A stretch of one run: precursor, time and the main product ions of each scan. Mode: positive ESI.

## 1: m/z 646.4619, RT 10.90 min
[115.0763, 450],[117.0913, 599],[175.1343, 389],[337.1041, 871],[380.2480, 747],[389.2507, 734],[409.2700, 589],[438.2922, 571],[447.2941, 999],[467.3106, 484],[496.3326, 442],[505.3351, 511],[563.3842, 658],[621.4230, 574]

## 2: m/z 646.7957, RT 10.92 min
[117.0918, 481],[175.1328, 477],[186.1261, 362],[337.1065, 999],[380.2469, 503],[389.2527, 640],[409.2688, 489],[438.2912, 371],[438.7931, 309],[447.2931, 820],[467.3133, 385],[505.3370, 796],[563.3762, 473],[621.4244, 548]

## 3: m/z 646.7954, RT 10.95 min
[117.0920, 397],[175.1347, 428],[313.1989, 393],[337.1061, 841],[380.2487, 395],[389.2527, 852],[409.2706, 599],[438.2884, 626],[447.2956, 999],[467.3137, 537],[496.3368, 459],[505.3366, 741],[563.3798, 826],[621.4207, 687]

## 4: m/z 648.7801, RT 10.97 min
[117.0915, 78],[337.1066, 265],[380.2498, 85],[389.2545, 136],[409.2700, 140],[438.2910, 104],[438.7920, 71],[447.2937, 141],[467.3109, 103],[496.3338, 98],[505.3387, 141],[563.3785, 103],[621.4213, 168],[648.7812, 999]

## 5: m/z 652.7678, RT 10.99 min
[174.0734, 92],[203.0945, 133],[232.1166, 103],[249.0660, 96],[307.1075, 69],[337.1060, 999],[338.1101, 153],[447.2935, 67],[563.3766, 73],[621.4196, 81],[648.7761, 99],[649.1148, 429],[649.4482, 199],[649.7814, 115]

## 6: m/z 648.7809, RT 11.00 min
[117.0917, 84],[337.1066, 246],[380.2497, 120],[389.2534, 137],[409.2676, 117],[438.2928, 97],[438.7930, 73],[447.2946, 170],[467.3103, 134],[505.3372, 147],[525.3531, 68],[563.3798, 130],[621.4225, 158],[648.7805, 999]

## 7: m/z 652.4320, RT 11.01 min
[174.0721, 150],[175.0729, 82],[203.0942, 140],[232.1152, 94],[249.0622, 138],[261.1360, 110],[337.1063, 999],[338.1125, 180],[481.2325, 81],[621.4237, 97],[648.4449, 106],[648.7808, 801],[649.1151, 951],[649.4495, 425]

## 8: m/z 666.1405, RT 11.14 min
[99.0816, 324],[117.0909, 657],[175.1342, 421],[233.1771, 415],[380.2495, 504],[389.2548, 685],[409.2714, 504],[438.2934, 513],[447.2986, 999],[467.3107, 664],[496.3326, 374],[505.3383, 764],[563.3795, 584],[621.4245, 789]

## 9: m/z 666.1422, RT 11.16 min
[115.0749, 673],[117.0913, 735],[175.1340, 836],[389.2523, 999],[409.2703, 817],[438.2912, 959],[438.7921, 596],[447.2940, 852],[467.3106, 745],[496.3320, 707],[505.3387, 813],[525.3508, 540],[563.3752, 697],[621.4225, 999]

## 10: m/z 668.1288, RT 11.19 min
[117.0906, 101],[175.1338, 89],[380.2504, 148],[389.2530, 144],[409.2700, 153],[438.2901, 141],[447.2942, 203],[467.3115, 174],[467.8139, 83],[505.3356, 169],[525.3524, 100],[563.3786, 140],[621.4207, 169],[668.1278, 999]

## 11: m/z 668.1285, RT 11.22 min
[117.0907, 111],[175.1345, 86],[351.2250, 77],[380.2494, 123],[389.2527, 156],[409.2700, 147],[438.2905, 158],[447.2942, 195],[467.3095, 113],[496.3342, 115],[505.3389, 146],[563.3766, 138],[621.4211, 152],[668.1273, 999]

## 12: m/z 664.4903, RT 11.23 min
[117.0914, 671],[175.1339, 559],[380.2486, 538],[389.2536, 788],[409.2687, 584],[438.2913, 553],[438.7916, 374],[447.2950, 930],[467.3136, 663],[496.3345, 395],[505.3362, 999],[525.3538, 409],[563.3815, 708],[621.4227, 839]

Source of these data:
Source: Homo sapiens
Mass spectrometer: maXis
Preparation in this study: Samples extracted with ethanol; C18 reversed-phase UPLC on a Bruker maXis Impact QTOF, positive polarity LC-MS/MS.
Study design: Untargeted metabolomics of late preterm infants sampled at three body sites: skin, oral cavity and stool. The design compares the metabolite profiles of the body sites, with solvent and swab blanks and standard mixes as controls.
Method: C18 RP-UPLC maXis Impact positive mode
Clinical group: healthy late preterm infant
Material: oral cavity swab
MassIVE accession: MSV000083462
